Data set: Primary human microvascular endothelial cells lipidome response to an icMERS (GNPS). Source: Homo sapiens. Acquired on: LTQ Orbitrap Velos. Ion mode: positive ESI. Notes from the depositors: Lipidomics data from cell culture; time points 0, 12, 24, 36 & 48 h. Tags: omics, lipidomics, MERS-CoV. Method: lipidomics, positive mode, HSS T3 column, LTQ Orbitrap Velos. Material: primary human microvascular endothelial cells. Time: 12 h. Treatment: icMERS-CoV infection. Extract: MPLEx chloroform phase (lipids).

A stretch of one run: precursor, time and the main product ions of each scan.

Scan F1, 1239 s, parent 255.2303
m/z 237.181 (100)  m/z 195.116 (40)  m/z 219.206 (20)  m/z 199.130 (17)  m/z 171.221 (10)  m/z 185.237 (6)  m/z 157.104 (6)  m/z 213.198 (4)  m/z 153.089 (4)  m/z 143.127 (3)

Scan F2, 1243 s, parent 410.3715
m/z 392.330 (100)  m/z 352.367 (44)  m/z 393.384 (32)  m/z 374.344 (14)  m/z 369.292 (10)  m/z 365.333 (8)  m/z 350.296 (8)  m/z 364.352 (6)  m/z 375.342 (5)  m/z 368.451 (5)

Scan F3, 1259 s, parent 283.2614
m/z 265.263 (100)  m/z 247.252 (30)  m/z 183.179 (14)  m/z 213.209 (11)  m/z 123.121 (10)  m/z 137.136 (9)  m/z 227.246 (9)  m/z 185.129 (7)  m/z 199.165 (7)  m/z 207.253 (7)

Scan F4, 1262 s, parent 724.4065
m/z 706.592 (100)  m/z 707.580 (68)  m/z 637.483 (33)  m/z 661.586 (32)  m/z 666.523 (30)  m/z 638.478 (26)  m/z 689.477 (25)  m/z 715.848 (23)  m/z 679.627 (21)  m/z 309.362 (20)

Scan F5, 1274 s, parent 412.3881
m/z 394.394 (100)  m/z 395.312 (94)  m/z 352.355 (34)  m/z 376.393 (30)  m/z 367.398 (27)  m/z 239.053 (23)  m/z 370.168 (17)  m/z 349.405 (15)  m/z 393.688 (15)  m/z 354.418 (14)

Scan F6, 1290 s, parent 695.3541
m/z 686.790 (100)  m/z 678.577 (33)  m/z 677.656 (18)  m/z 639.385 (10)  m/z 635.502 (5)  m/z 619.656 (4)  m/z 307.293 (4)  m/z 637.572 (4)  m/z 308.315 (4)  m/z 583.441 (3)

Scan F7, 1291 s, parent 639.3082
m/z 583.246 (100)  m/z 527.184 (29)  m/z 582.243 (21)  m/z 639.310 (19)  m/z 526.182 (13)  m/z 369.181 (8)  m/z 394.088 (8)  m/z 611.323 (7)  m/z 395.090 (7)  m/z 393.085 (4)

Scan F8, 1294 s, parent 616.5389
m/z 503.502 (100)  m/z 504.443 (51)  m/z 502.549 (27)  m/z 476.485 (25)  m/z 477.479 (12)  m/z 461.503 (7)  m/z 475.506 (6)  m/z 462.492 (4)  m/z 140.162 (4)  m/z 600.613 (3)

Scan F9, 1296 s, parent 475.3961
m/z 419.230 (100)  m/z 363.278 (35)  m/z 321.272 (9)  m/z 460.377 (8)  m/z 457.357 (4)  m/z 364.276 (3)  m/z 403.391 (3)  m/z 401.206 (2)  m/z 466.283 (2)  m/z 209.127 (1)

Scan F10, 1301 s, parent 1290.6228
m/z 1271.976 (100)  m/z 960.779 (96)  m/z 1255.679 (93)  m/z 1135.642 (92)  m/z 1260.822 (90)  m/z 1174.768 (86)  m/z 965.407 (77)  m/z 1148.243 (69)  m/z 834.612 (61)  m/z 1258.705 (60)

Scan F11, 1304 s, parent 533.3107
m/z 524.809 (100)  m/z 525.547 (22)  m/z 497.415 (22)  m/z 515.383 (20)  m/z 309.295 (18)  m/z 421.348 (10)  m/z 516.406 (9)  m/z 392.364 (9)  m/z 503.192 (5)  m/z 475.452 (4)

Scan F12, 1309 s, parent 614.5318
m/z 502.436 (100)  m/z 475.405 (27)  m/z 460.441 (10)  m/z 501.444 (8)  m/z 503.389 (6)  m/z 140.138 (4)  m/z 599.560 (3)  m/z 363.276 (2)  m/z 542.537 (2)  m/z 476.433 (2)

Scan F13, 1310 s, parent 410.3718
m/z 352.324 (100)  m/z 392.363 (56)  m/z 393.330 (22)  m/z 391.450 (10)  m/z 369.082 (10)  m/z 364.375 (8)  m/z 374.227 (7)  m/z 395.014 (6)  m/z 378.354 (5)  m/z 282.309 (5)

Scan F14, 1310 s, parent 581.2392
m/z 525.178 (100)  m/z 581.241 (98)  m/z 393.085 (45)  m/z 337.023 (30)  m/z 469.116 (23)  m/z 526.182 (10)  m/z 239.046 (6)  m/z 147.116 (5)  m/z 295.109 (3)  m/z 394.089 (3)

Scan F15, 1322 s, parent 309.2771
m/z 291.289 (100)  m/z 309.275 (92)  m/z 273.269 (21)  m/z 251.181 (17)  m/z 165.153 (15)  m/z 151.160 (12)  m/z 207.176 (11)  m/z 253.285 (10)  m/z 109.140 (10)  m/z 277.215 (8)

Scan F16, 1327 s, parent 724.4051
m/z 706.580 (100)  m/z 707.658 (100)  m/z 715.757 (77)  m/z 638.345 (59)  m/z 661.478 (51)  m/z 689.602 (34)  m/z 635.546 (28)  m/z 444.805 (27)  m/z 688.578 (27)  m/z 692.920 (22)

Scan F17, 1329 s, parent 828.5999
m/z 811.661 (100)  m/z 309.288 (50)  m/z 811.021 (14)  m/z 353.246 (5)  m/z 441.409 (4)  m/z 767.561 (3)  m/z 768.662 (3)  m/z 335.408 (2)  m/z 503.430 (2)  m/z 723.601 (1)

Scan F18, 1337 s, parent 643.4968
m/z 531.412 (100)  m/z 557.573 (21)  m/z 445.344 (10)  m/z 378.317 (7)  m/z 490.415 (6)  m/z 613.591 (6)  m/z 475.364 (5)  m/z 625.607 (4)  m/z 501.436 (4)  m/z 489.410 (4)

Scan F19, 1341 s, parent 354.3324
m/z 337.374 (100)  m/z 336.419 (49)  m/z 319.331 (38)  m/z 326.375 (12)  m/z 318.375 (8)  m/z 111.122 (8)  m/z 151.155 (7)  m/z 193.226 (6)  m/z 109.117 (6)  m/z 194.233 (5)

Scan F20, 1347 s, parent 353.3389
m/z 335.341 (100)  m/z 151.166 (76)  m/z 193.176 (64)  m/z 109.102 (60)  m/z 317.370 (60)  m/z 123.120 (58)  m/z 191.199 (44)  m/z 165.172 (39)  m/z 137.137 (39)  m/z 336.342 (32)

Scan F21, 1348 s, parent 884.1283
m/z 510.112 (100)  m/z 528.097 (31)  m/z 339.985 (15)  m/z 867.135 (15)  m/z 854.058 (3)  m/z 482.191 (2)  m/z 283.226 (2)  m/z 797.705 (2)  m/z 854.725 (1)  m/z 865.924 (1)

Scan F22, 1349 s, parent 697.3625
m/z 680.465 (100)  m/z 679.718 (63)  m/z 637.432 (61)  m/z 323.384 (52)  m/z 639.522 (32)  m/z 688.715 (24)  m/z 610.568 (21)  m/z 340.134 (21)  m/z 638.505 (19)  m/z 305.379 (19)

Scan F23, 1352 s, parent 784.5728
m/z 767.602 (100)  m/z 309.256 (47)  m/z 766.950 (12)  m/z 441.327 (3)  m/z 353.230 (3)  m/z 724.571 (3)  m/z 775.726 (3)  m/z 335.341 (2)  m/z 723.536 (2)  m/z 485.306 (1)

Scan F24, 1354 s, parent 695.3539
m/z 678.541 (100)  m/z 687.136 (46)  m/z 686.453 (32)  m/z 635.606 (26)  m/z 677.527 (25)  m/z 665.538 (7)  m/z 565.425 (7)  m/z 633.927 (6)  m/z 637.596 (5)  m/z 621.444 (5)

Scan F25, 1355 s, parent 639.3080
m/z 583.246 (100)  m/z 527.184 (29)  m/z 582.243 (23)  m/z 639.310 (18)  m/z 526.182 (14)  m/z 394.088 (8)  m/z 395.090 (7)  m/z 369.181 (5)  m/z 393.085 (4)  m/z 611.324 (4)

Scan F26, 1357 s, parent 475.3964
m/z 419.212 (100)  m/z 363.303 (46)  m/z 321.341 (12)  m/z 460.389 (11)  m/z 457.354 (7)  m/z 466.456 (6)  m/z 364.308 (5)  m/z 403.450 (4)  m/z 401.225 (3)  m/z 209.138 (2)

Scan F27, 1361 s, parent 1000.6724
m/z 309.277 (100)  m/z 227.200 (31)  m/z 171.137 (28)  m/z 99.043 (4)  m/z 133.085 (4)  m/z 199.169 (4)  m/z 111.043 (3)  m/z 155.069 (2)  m/z 109.101 (2)  m/z 125.059 (2)

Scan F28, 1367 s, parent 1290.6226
m/z 659.596 (100)  m/z 960.206 (83)  m/z 1273.004 (75)  m/z 1254.867 (71)  m/z 1261.098 (70)  m/z 978.738 (47)  m/z 654.265 (42)  m/z 1273.864 (36)  m/z 960.959 (36)  m/z 1272.062 (32)

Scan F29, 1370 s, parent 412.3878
m/z 394.357 (100)  m/z 376.363 (84)  m/z 395.293 (79)  m/z 239.072 (25)  m/z 141.100 (16)  m/z 354.365 (15)  m/z 377.365 (14)  m/z 366.314 (13)  m/z 159.179 (13)  m/z 367.301 (12)

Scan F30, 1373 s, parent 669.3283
m/z 613.265 (100)  m/z 669.327 (84)  m/z 369.181 (47)  m/z 557.204 (23)  m/z 199.170 (5)  m/z 639.314 (5)  m/z 171.137 (5)  m/z 313.119 (4)  m/z 283.262 (4)  m/z 340.004 (4)

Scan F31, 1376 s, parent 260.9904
m/z 243.220 (100)  m/z 177.229 (42)  m/z 149.189 (36)  m/z 191.199 (31)  m/z 205.119 (31)  m/z 203.094 (27)  m/z 233.223 (18)  m/z 135.093 (18)  m/z 219.208 (16)  m/z 215.162 (16)

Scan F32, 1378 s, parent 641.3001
m/z 585.344 (100)  m/z 613.430 (58)  m/z 584.354 (35)  m/z 624.450 (15)  m/z 623.530 (14)  m/z 583.533 (12)  m/z 267.324 (8)  m/z 529.287 (7)  m/z 633.213 (7)  m/z 611.496 (6)

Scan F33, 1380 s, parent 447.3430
m/z 429.328 (100)  m/z 289.073 (64)  m/z 141.099 (47)  m/z 307.236 (19)  m/z 430.297 (18)  m/z 99.097 (14)  m/z 389.393 (12)  m/z 391.329 (11)  m/z 345.265 (11)  m/z 415.383 (10)

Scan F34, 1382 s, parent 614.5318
m/z 502.404 (100)  m/z 475.383 (28)  m/z 460.413 (11)  m/z 596.491 (10)  m/z 501.495 (10)  m/z 503.369 (5)  m/z 140.102 (4)  m/z 599.526 (4)  m/z 363.216 (3)  m/z 597.461 (3)

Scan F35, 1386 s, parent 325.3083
m/z 109.101 (100)  m/z 123.116 (92)  m/z 95.085 (60)  m/z 137.132 (59)  m/z 151.147 (51)  m/z 165.163 (48)  m/z 111.116 (43)  m/z 97.100 (40)  m/z 307.298 (35)  m/z 149.132 (35)

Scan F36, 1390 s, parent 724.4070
m/z 707.599 (100)  m/z 715.413 (51)  m/z 716.078 (37)  m/z 706.478 (33)  m/z 310.276 (22)  m/z 661.455 (22)  m/z 688.628 (19)  m/z 638.383 (18)  m/z 664.386 (17)  m/z 309.229 (17)

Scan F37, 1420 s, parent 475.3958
m/z 363.277 (100)  m/z 419.231 (72)  m/z 321.318 (26)  m/z 460.392 (23)  m/z 364.288 (12)  m/z 403.404 (9)  m/z 461.456 (6)  m/z 209.201 (6)  m/z 457.515 (4)  m/z 401.287 (3)

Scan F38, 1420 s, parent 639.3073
m/z 583.246 (100)  m/z 527.184 (30)  m/z 582.243 (22)  m/z 639.309 (16)  m/z 526.182 (13)  m/z 394.088 (8)  m/z 395.090 (7)  m/z 393.085 (4)  m/z 337.022 (3)  m/z 471.122 (3)

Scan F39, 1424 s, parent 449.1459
m/z 431.418 (100)  m/z 389.414 (25)  m/z 393.167 (22)  m/z 336.308 (18)  m/z 337.407 (14)  m/z 413.413 (11)  m/z 432.358 (11)  m/z 333.371 (6)  m/z 403.410 (5)  m/z 346.389 (5)

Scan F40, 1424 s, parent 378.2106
m/z 322.197 (100)  m/z 123.116 (70)  m/z 360.318 (70)  m/z 136.073 (60)  m/z 95.086 (48)  m/z 136.120 (44)  m/z 168.996 (42)  m/z 115.075 (42)  m/z 226.756 (38)  m/z 291.978 (38)

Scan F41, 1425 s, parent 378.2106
m/z 360.290 (100)  m/z 361.270 (31)  m/z 322.261 (20)  m/z 123.096 (10)  m/z 111.143 (10)  m/z 112.972 (9)  m/z 115.047 (8)  m/z 346.391 (8)  m/z 305.276 (7)  m/z 191.923 (7)

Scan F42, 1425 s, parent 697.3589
m/z 309.277 (100)  m/z 310.281 (66)  m/z 133.085 (9)  m/z 102.127 (2)  m/z 134.088 (2)  m/z 177.111 (1)  m/z 376.257 (1)  m/z 353.301 (1)

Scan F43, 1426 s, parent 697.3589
m/z 680.561 (100)  m/z 679.553 (31)  m/z 309.308 (22)  m/z 310.303 (21)  m/z 637.520 (9)  m/z 610.619 (3)  m/z 639.523 (3)  m/z 638.456 (2)  m/z 283.309 (1)  m/z 339.990 (1)

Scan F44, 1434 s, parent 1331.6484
m/z 1296.683 (100)  m/z 1316.754 (93)  m/z 1091.111 (67)  m/z 1074.469 (64)  m/z 1314.327 (61)  m/z 1295.213 (57)  m/z 1001.584 (51)  m/z 1013.132 (49)  m/z 906.854 (41)  m/z 1025.987 (39)

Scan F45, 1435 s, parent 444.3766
m/z 427.292 (100)  m/z 318.225 (77)  m/z 426.349 (69)  m/z 435.660 (52)  m/z 388.398 (30)  m/z 381.376 (20)  m/z 389.391 (17)  m/z 399.377 (17)  m/z 409.398 (17)  m/z 370.248 (14)

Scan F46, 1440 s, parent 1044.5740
m/z 227.200 (100)  m/z 171.137 (84)  m/z 309.278 (35)  m/z 283.261 (13)  m/z 199.132 (12)  m/z 525.146 (10)  m/z 637.111 (7)  m/z 649.472 (7)  m/z 345.112 (6)  m/z 362.959 (6)

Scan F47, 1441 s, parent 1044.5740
m/z 1027.706 (100)  m/z 877.567 (16)  m/z 309.384 (14)  m/z 1009.749 (12)  m/z 1026.737 (11)  m/z 759.647 (9)  m/z 283.222 (8)  m/z 227.277 (6)  m/z 1009.008 (6)  m/z 408.503 (5)

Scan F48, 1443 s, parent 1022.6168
m/z 309.353 (100)  m/z 1004.860 (97)  m/z 991.593 (83)  m/z 987.207 (63)  m/z 944.155 (58)  m/z 711.317 (58)  m/z 1003.870 (55)  m/z 659.370 (54)  m/z 980.770 (44)  m/z 654.346 (40)

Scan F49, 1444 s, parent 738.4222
m/z 721.543 (100)  m/z 720.475 (21)  m/z 283.332 (18)  m/z 693.601 (17)  m/z 309.330 (12)  m/z 675.621 (5)  m/z 311.334 (4)  m/z 310.216 (3)  m/z 703.682 (3)  m/z 680.482 (3)

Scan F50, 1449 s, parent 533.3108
m/z 420.301 (100)  m/z 421.309 (52)  m/z 405.320 (39)  m/z 378.304 (37)  m/z 377.299 (24)  m/z 419.297 (21)  m/z 109.100 (17)  m/z 95.084 (14)  m/z 448.664 (13)  m/z 450.987 (12)

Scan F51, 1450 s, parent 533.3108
m/z 515.490 (100)  m/z 421.407 (32)  m/z 420.327 (24)  m/z 475.447 (18)  m/z 516.465 (17)  m/z 405.430 (14)  m/z 473.463 (11)  m/z 524.892 (11)  m/z 392.394 (11)  m/z 497.497 (8)

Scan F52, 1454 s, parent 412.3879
m/z 394.340 (100)  m/z 395.300 (78)  m/z 376.288 (28)  m/z 356.307 (24)  m/z 367.261 (20)  m/z 377.360 (19)  m/z 354.402 (17)  m/z 352.419 (12)  m/z 384.391 (9)  m/z 380.409 (8)

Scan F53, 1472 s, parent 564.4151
m/z 480.360 (100)  m/z 547.425 (76)  m/z 508.361 (45)  m/z 481.341 (17)  m/z 309.275 (16)  m/z 546.513 (15)  m/z 282.265 (7)  m/z 509.372 (7)  m/z 283.308 (4)  m/z 424.332 (2)

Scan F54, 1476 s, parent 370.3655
m/z 352.345 (100)  m/z 370.370 (60)  m/z 353.274 (47)  m/z 324.333 (11)  m/z 309.294 (8)  m/z 342.417 (7)  m/z 325.273 (6)  m/z 310.303 (5)  m/z 106.136 (3)  m/z 355.098 (3)

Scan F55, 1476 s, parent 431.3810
m/z 375.206 (100)  m/z 123.079 (6)  m/z 98.984 (5)  m/z 149.059 (4)  m/z 315.229 (4)  m/z 123.117 (3)  m/z 109.101 (3)  m/z 343.013 (3)  m/z 319.145 (2)  m/z 95.085 (2)

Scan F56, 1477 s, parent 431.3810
m/z 244.162 (100)  m/z 375.212 (100)  m/z 413.313 (41)  m/z 173.137 (31)  m/z 228.190 (23)  m/z 376.253 (14)  m/z 209.242 (14)  m/z 163.154 (11)  m/z 414.285 (11)  m/z 191.124 (10)

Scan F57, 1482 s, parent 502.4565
m/z 502.457 (100)  m/z 140.143 (21)  m/z 363.322 (15)  m/z 390.332 (15)  m/z 389.337 (6)  m/z 251.197 (2)  m/z 277.212 (1)

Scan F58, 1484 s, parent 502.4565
m/z 390.359 (100)  m/z 363.321 (45)  m/z 389.411 (10)  m/z 140.129 (7)  m/z 485.388 (4)  m/z 484.419 (3)  m/z 251.270 (3)  m/z 364.007 (2)  m/z 391.261 (1)  m/z 277.294 (1)

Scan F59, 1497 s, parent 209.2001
m/z 191.093 (100)  m/z 173.152 (45)  m/z 149.071 (39)  m/z 167.094 (19)  m/z 163.130 (13)  m/z 192.059 (6)  m/z 81.103 (5)  m/z 109.083 (5)  m/z 182.234 (4)  m/z 166.192 (4)

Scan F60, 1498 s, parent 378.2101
m/z 136.076 (100)  m/z 322.201 (100)  m/z 360.322 (76)  m/z 156.138 (50)  m/z 97.100 (45)  m/z 149.130 (42)  m/z 287.753 (41)  m/z 350.340 (40)  m/z 275.794 (39)  m/z 202.071 (36)

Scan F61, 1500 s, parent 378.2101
m/z 360.433 (100)  m/z 361.381 (36)  m/z 322.198 (34)  m/z 157.045 (13)  m/z 123.115 (12)  m/z 115.144 (11)  m/z 266.306 (10)  m/z 113.040 (9)  m/z 109.120 (9)  m/z 190.903 (9)

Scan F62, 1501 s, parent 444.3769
m/z 426.455 (100)  m/z 427.403 (65)  m/z 389.276 (41)  m/z 399.325 (38)  m/z 188.066 (38)  m/z 388.234 (32)  m/z 381.446 (20)  m/z 318.236 (20)  m/z 386.423 (20)  m/z 409.410 (18)

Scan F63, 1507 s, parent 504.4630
m/z 391.368 (100)  m/z 392.371 (52)  m/z 364.363 (35)  m/z 390.378 (31)  m/z 459.282 (21)  m/z 365.371 (20)  m/z 363.347 (10)  m/z 140.127 (7)  m/z 486.423 (7)  m/z 487.419 (4)

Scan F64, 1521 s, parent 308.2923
m/z 290.257 (100)  m/z 291.222 (56)  m/z 194.201 (20)  m/z 206.265 (20)  m/z 234.220 (19)  m/z 83.108 (16)  m/z 273.260 (15)  m/z 208.187 (15)  m/z 164.095 (12)  m/z 152.198 (12)

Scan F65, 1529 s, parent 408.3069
m/z 390.326 (100)  m/z 250.208 (80)  m/z 221.270 (69)  m/z 266.120 (53)  m/z 362.324 (47)  m/z 391.343 (29)  m/z 406.373 (26)  m/z 363.328 (22)  m/z 249.210 (22)  m/z 220.228 (14)

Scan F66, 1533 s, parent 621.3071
m/z 565.308 (100)  m/z 566.318 (20)  m/z 612.243 (3)  m/z 603.516 (3)  m/z 415.295 (2)

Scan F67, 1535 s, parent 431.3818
m/z 244.129 (100)  m/z 312.304 (42)  m/z 228.177 (37)  m/z 173.121 (29)  m/z 311.344 (27)  m/z 413.341 (22)  m/z 209.134 (14)  m/z 163.130 (13)  m/z 226.194 (9)  m/z 227.200 (8)

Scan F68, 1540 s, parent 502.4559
m/z 390.342 (100)  m/z 363.312 (45)  m/z 389.437 (9)  m/z 140.104 (8)  m/z 251.237 (3)  m/z 391.328 (2)  m/z 277.295 (2)  m/z 485.359 (1)  m/z 364.011 (1)

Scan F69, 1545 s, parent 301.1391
m/z 284.335 (100)  m/z 283.234 (79)  m/z 257.322 (37)  m/z 245.133 (34)  m/z 217.215 (31)  m/z 189.191 (20)  m/z 239.292 (16)  m/z 227.094 (16)  m/z 135.087 (16)  m/z 151.119 (12)

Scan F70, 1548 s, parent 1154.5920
m/z 1137.714 (100)  m/z 309.379 (99)  m/z 1136.774 (26)  m/z 968.073 (24)  m/z 1069.542 (18)  m/z 1031.559 (18)  m/z 753.502 (15)  m/z 350.261 (15)  m/z 936.443 (14)  m/z 441.440 (14)

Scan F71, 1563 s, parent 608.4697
m/z 591.468 (100)  m/z 309.266 (26)  m/z 590.639 (11)  m/z 524.385 (2)

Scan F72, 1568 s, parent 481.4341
m/z 463.392 (100)  m/z 464.402 (45)  m/z 435.502 (18)  m/z 393.396 (16)  m/z 445.405 (14)  m/z 423.390 (11)  m/z 421.346 (9)  m/z 407.500 (7)  m/z 449.339 (6)  m/z 417.453 (5)

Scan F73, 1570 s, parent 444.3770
m/z 426.407 (100)  m/z 427.292 (68)  m/z 345.299 (54)  m/z 389.385 (38)  m/z 388.358 (32)  m/z 399.447 (22)  m/z 398.362 (22)  m/z 381.256 (21)  m/z 435.839 (20)  m/z 257.237 (18)

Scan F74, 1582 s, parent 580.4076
m/z 496.390 (100)  m/z 562.491 (20)  m/z 524.366 (16)  m/z 497.401 (10)  m/z 525.228 (8)  m/z 563.452 (5)  m/z 571.611 (2)  m/z 478.381 (2)  m/z 376.273 (2)  m/z 561.508 (2)

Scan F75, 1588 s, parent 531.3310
m/z 419.298 (100)  m/z 475.259 (28)  m/z 140.106 (21)  m/z 377.300 (14)  m/z 473.396 (13)  m/z 265.176 (12)  m/z 419.195 (9)  m/z 404.272 (7)  m/z 309.157 (6)  m/z 377.259 (5)

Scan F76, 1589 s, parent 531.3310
m/z 419.384 (100)  m/z 475.264 (53)  m/z 513.425 (46)  m/z 514.408 (16)  m/z 473.492 (15)  m/z 471.496 (7)  m/z 486.431 (5)  m/z 495.479 (5)  m/z 503.496 (5)  m/z 404.392 (4)

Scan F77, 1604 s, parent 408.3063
m/z 390.320 (100)  m/z 221.226 (78)  m/z 250.196 (75)  m/z 362.298 (54)  m/z 266.195 (45)  m/z 406.342 (32)  m/z 391.362 (30)  m/z 249.183 (24)  m/z 222.235 (19)  m/z 220.142 (15)

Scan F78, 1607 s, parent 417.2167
m/z 361.202 (100)  m/z 399.374 (17)  m/z 363.245 (10)  m/z 375.233 (7)  m/z 319.270 (5)  m/z 400.287 (4)  m/z 305.159 (4)  m/z 362.162 (4)  m/z 359.432 (3)  m/z 291.292 (2)

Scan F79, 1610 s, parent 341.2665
m/z 323.312 (100)  m/z 267.250 (75)  m/z 299.295 (65)  m/z 229.248 (36)  m/z 281.285 (29)  m/z 117.117 (18)  m/z 324.372 (13)  m/z 249.313 (12)  m/z 241.089 (9)  m/z 271.216 (9)

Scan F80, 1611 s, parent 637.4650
m/z 629.129 (100)  m/z 581.346 (51)  m/z 502.973 (7)  m/z 582.317 (7)  m/z 355.946 (3)  m/z 607.016 (2)  m/z 585.201 (2)  m/z 377.913 (2)  m/z 310.366 (2)  m/z 341.375 (2)

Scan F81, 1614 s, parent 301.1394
m/z 283.312 (100)  m/z 284.317 (72)  m/z 245.226 (42)  m/z 217.235 (28)  m/z 203.079 (27)  m/z 257.233 (20)  m/z 231.132 (19)  m/z 189.089 (16)  m/z 171.125 (13)  m/z 163.208 (12)

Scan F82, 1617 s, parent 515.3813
m/z 459.285 (100)  m/z 497.411 (39)  m/z 441.282 (24)  m/z 498.376 (12)  m/z 403.190 (11)  m/z 479.277 (6)  m/z 471.400 (6)  m/z 457.397 (5)  m/z 455.269 (5)  m/z 470.495 (4)

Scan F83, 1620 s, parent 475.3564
m/z 458.364 (100)  m/z 419.270 (29)  m/z 457.384 (15)  m/z 418.308 (6)  m/z 417.416 (2)  m/z 354.354 (2)  m/z 363.366 (2)  m/z 332.299 (1)  m/z 429.527 (1)  m/z 362.377 (1)

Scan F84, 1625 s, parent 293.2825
m/z 293.281 (100)  m/z 123.116 (14)  m/z 167.142 (13)  m/z 109.100 (11)  m/z 275.272 (10)  m/z 191.179 (9)  m/z 95.085 (8)  m/z 149.132 (8)  m/z 125.095 (7)  m/z 121.100 (7)

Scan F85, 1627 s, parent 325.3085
m/z 325.304 (100)  m/z 109.100 (63)  m/z 123.116 (56)  m/z 95.085 (39)  m/z 97.100 (30)  m/z 111.116 (26)  m/z 137.132 (22)  m/z 151.147 (22)  m/z 163.147 (21)  m/z 149.132 (20)

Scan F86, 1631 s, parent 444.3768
m/z 426.465 (100)  m/z 427.435 (71)  m/z 345.367 (35)  m/z 300.341 (34)  m/z 428.446 (21)  m/z 371.341 (16)  m/z 435.815 (15)  m/z 387.462 (14)  m/z 399.487 (13)  m/z 223.183 (12)

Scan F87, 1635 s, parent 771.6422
m/z 736.615 (100)  m/z 753.770 (75)  m/z 754.729 (38)  m/z 711.618 (27)  m/z 762.753 (25)  m/z 631.656 (23)  m/z 659.657 (21)  m/z 714.622 (19)  m/z 713.657 (19)  m/z 613.368 (17)

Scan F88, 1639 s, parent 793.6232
m/z 608.656 (100)  m/z 775.689 (41)  m/z 776.553 (38)  m/z 777.672 (25)  m/z 606.605 (23)  m/z 607.595 (23)  m/z 652.789 (20)  m/z 785.208 (18)  m/z 722.039 (15)  m/z 763.622 (14)

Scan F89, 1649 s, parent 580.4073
m/z 496.386 (100)  m/z 497.330 (17)  m/z 562.520 (10)  m/z 524.355 (9)  m/z 525.258 (7)  m/z 563.507 (4)  m/z 478.357 (2)  m/z 561.609 (1)  m/z 545.521 (1)

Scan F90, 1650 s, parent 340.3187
m/z 340.323 (100)  m/z 322.309 (17)  m/z 298.309 (15)  m/z 295.299 (3)  m/z 312.325 (3)  m/z 97.101 (2)  m/z 163.148 (2)  m/z 109.101 (2)  m/z 284.296 (2)  m/z 276.041 (1)

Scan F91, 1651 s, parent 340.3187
m/z 340.322 (100)  m/z 322.332 (45)  m/z 298.325 (17)  m/z 323.279 (10)  m/z 282.278 (4)  m/z 270.299 (3)  m/z 284.215 (3)  m/z 280.335 (2)  m/z 305.365 (2)  m/z 254.321 (2)

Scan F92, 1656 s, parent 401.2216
m/z 311.293 (100)  m/z 401.222 (91)  m/z 345.160 (82)  m/z 312.296 (26)  m/z 289.097 (15)  m/z 216.230 (1)  m/z 370.365 (1)

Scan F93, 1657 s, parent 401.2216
m/z 311.328 (100)  m/z 345.192 (64)  m/z 312.327 (39)  m/z 383.357 (20)  m/z 346.094 (6)  m/z 384.317 (4)  m/z 233.243 (2)  m/z 355.356 (2)  m/z 382.668 (2)  m/z 275.176 (2)

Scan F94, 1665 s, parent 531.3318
m/z 419.298 (100)  m/z 475.259 (30)  m/z 140.106 (9)  m/z 377.301 (6)  m/z 404.272 (6)  m/z 250.175 (5)  m/z 265.174 (5)  m/z 473.390 (4)  m/z 109.101 (3)  m/z 408.873 (3)

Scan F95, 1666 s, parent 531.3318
m/z 419.278 (100)  m/z 475.223 (46)  m/z 513.475 (38)  m/z 473.338 (13)  m/z 514.462 (12)  m/z 446.432 (11)  m/z 377.335 (7)  m/z 471.385 (7)  m/z 250.274 (5)  m/z 499.495 (3)

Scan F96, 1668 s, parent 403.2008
m/z 347.164 (100)  m/z 385.347 (19)  m/z 291.090 (6)  m/z 217.100 (4)  m/z 348.197 (3)  m/z 329.177 (3)  m/z 384.412 (3)  m/z 346.278 (3)  m/z 357.268 (2)  m/z 386.357 (2)

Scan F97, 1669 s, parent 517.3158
m/z 499.436 (100)  m/z 461.418 (33)  m/z 471.504 (17)  m/z 500.430 (17)  m/z 459.545 (16)  m/z 457.392 (14)  m/z 481.515 (10)  m/z 443.402 (9)  m/z 377.293 (7)  m/z 455.364 (7)

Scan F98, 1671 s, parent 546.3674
m/z 391.353 (100)  m/z 403.200 (92)  m/z 487.279 (90)  m/z 487.407 (43)  m/z 104.106 (43)  m/z 459.252 (39)  m/z 291.231 (36)  m/z 199.841 (36)  m/z 133.084 (32)  m/z 314.663 (30)

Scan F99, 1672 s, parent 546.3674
m/z 529.389 (100)  m/z 528.497 (63)  m/z 511.439 (31)  m/z 391.462 (29)  m/z 501.448 (19)  m/z 487.375 (14)  m/z 459.426 (14)  m/z 500.478 (12)  m/z 483.371 (10)  m/z 434.468 (10)

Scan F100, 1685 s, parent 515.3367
m/z 459.264 (100)  m/z 441.253 (45)  m/z 403.200 (22)  m/z 385.189 (6)  m/z 403.302 (6)  m/z 497.318 (6)  m/z 123.116 (5)  m/z 347.294 (4)  m/z 402.295 (4)  m/z 109.100 (4)

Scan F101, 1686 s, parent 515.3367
m/z 459.285 (100)  m/z 497.387 (50)  m/z 441.382 (18)  m/z 403.360 (12)  m/z 498.352 (10)  m/z 402.431 (5)  m/z 457.526 (4)  m/z 455.307 (4)  m/z 471.357 (4)  m/z 470.435 (3)

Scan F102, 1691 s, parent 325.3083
m/z 325.306 (100)  m/z 109.101 (24)  m/z 123.116 (18)  m/z 307.298 (16)  m/z 149.132 (15)  m/z 111.116 (14)  m/z 97.100 (13)  m/z 95.085 (12)  m/z 137.132 (9)  m/z 289.288 (9)

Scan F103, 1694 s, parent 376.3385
m/z 250.181 (100)  m/z 359.291 (86)  m/z 321.152 (55)  m/z 358.327 (50)  m/z 236.212 (36)  m/z 341.313 (14)  m/z 331.261 (11)  m/z 293.219 (10)  m/z 99.130 (9)  m/z 251.265 (8)

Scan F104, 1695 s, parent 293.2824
m/z 293.281 (100)  m/z 123.116 (31)  m/z 109.101 (28)  m/z 121.101 (19)  m/z 125.096 (18)  m/z 95.085 (18)  m/z 97.101 (17)  m/z 167.142 (17)  m/z 137.132 (16)  m/z 149.132 (16)

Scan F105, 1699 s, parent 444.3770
m/z 427.399 (100)  m/z 426.367 (99)  m/z 311.307 (65)  m/z 388.384 (31)  m/z 300.296 (25)  m/z 318.282 (25)  m/z 223.149 (18)  m/z 399.471 (15)  m/z 409.464 (14)  m/z 224.226 (13)

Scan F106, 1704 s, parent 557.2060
m/z 540.074 (100)  m/z 538.781 (8)  m/z 183.187 (8)  m/z 340.072 (7)  m/z 548.999 (4)  m/z 522.409 (3)  m/z 371.307 (3)  m/z 501.383 (3)  m/z 499.361 (3)  m/z 483.427 (2)

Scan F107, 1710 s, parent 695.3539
m/z 102.127 (100)  m/z 311.292 (41)  m/z 312.296 (37)  m/z 162.092 (16)  m/z 184.072 (8)  m/z 670.263 (8)  m/z 620.503 (6)  m/z 610.996 (6)  m/z 606.693 (6)  m/z 335.193 (5)

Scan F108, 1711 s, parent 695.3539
m/z 678.492 (100)  m/z 677.607 (51)  m/z 639.397 (25)  m/z 676.924 (18)  m/z 637.536 (16)  m/z 428.400 (15)  m/z 312.307 (11)  m/z 593.478 (10)  m/z 663.601 (9)  m/z 659.664 (8)

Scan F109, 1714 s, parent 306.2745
m/z 288.242 (100)  m/z 289.295 (28)  m/z 250.265 (27)  m/z 149.135 (12)  m/z 204.224 (11)  m/z 263.166 (9)  m/z 176.229 (8)  m/z 261.171 (8)  m/z 190.215 (7)  m/z 218.268 (7)

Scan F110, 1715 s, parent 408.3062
m/z 296.039 (100)  m/z 390.363 (59)  m/z 295.103 (58)  m/z 362.388 (25)  m/z 250.223 (24)  m/z 221.145 (21)  m/z 266.216 (20)  m/z 391.294 (19)  m/z 182.920 (15)  m/z 278.076 (13)

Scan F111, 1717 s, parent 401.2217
m/z 401.222 (100)  m/z 345.160 (23)  m/z 311.293 (21)  m/z 312.296 (6)  m/z 383.327 (1)  m/z 289.098 (1)  m/z 149.059 (1)  m/z 383.219 (1)  m/z 216.232 (1)  m/z 95.085 (1)

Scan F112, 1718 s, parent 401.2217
m/z 345.151 (100)  m/z 311.300 (68)  m/z 383.342 (60)  m/z 312.319 (28)  m/z 346.190 (9)  m/z 365.291 (9)  m/z 384.289 (7)  m/z 301.268 (5)  m/z 355.417 (5)  m/z 233.147 (4)

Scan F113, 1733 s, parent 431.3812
m/z 244.226 (100)  m/z 228.224 (62)  m/z 173.131 (28)  m/z 227.185 (18)  m/z 163.172 (14)  m/z 198.229 (13)  m/z 209.142 (10)  m/z 181.218 (9)  m/z 226.278 (8)  m/z 375.210 (8)

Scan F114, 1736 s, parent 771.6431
m/z 753.616 (100)  m/z 473.455 (48)  m/z 754.641 (42)  m/z 474.313 (37)  m/z 659.632 (28)  m/z 710.073 (27)  m/z 736.518 (23)  m/z 630.770 (23)  m/z 711.629 (23)  m/z 673.536 (21)

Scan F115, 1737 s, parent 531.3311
m/z 475.258 (100)  m/z 419.194 (41)  m/z 446.361 (34)  m/z 123.116 (16)  m/z 513.426 (16)  m/z 419.296 (15)  m/z 264.264 (14)  m/z 204.103 (13)  m/z 226.819 (12)  m/z 493.349 (12)

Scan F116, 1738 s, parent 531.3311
m/z 475.260 (100)  m/z 513.501 (79)  m/z 446.360 (20)  m/z 514.415 (19)  m/z 419.302 (17)  m/z 473.504 (14)  m/z 457.438 (13)  m/z 486.393 (8)  m/z 522.943 (8)  m/z 495.441 (8)

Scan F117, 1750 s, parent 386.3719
m/z 341.189 (100)  m/z 368.357 (79)  m/z 369.361 (27)  m/z 325.342 (11)  m/z 217.141 (4)  m/z 330.300 (4)  m/z 229.135 (4)  m/z 300.375 (3)  m/z 326.259 (3)  m/z 342.339 (3)

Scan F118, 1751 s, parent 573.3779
m/z 555.520 (100)  m/z 564.358 (87)  m/z 515.396 (43)  m/z 554.686 (32)  m/z 565.246 (32)  m/z 517.419 (30)  m/z 461.409 (27)  m/z 537.752 (24)  m/z 556.344 (24)  m/z 499.349 (15)
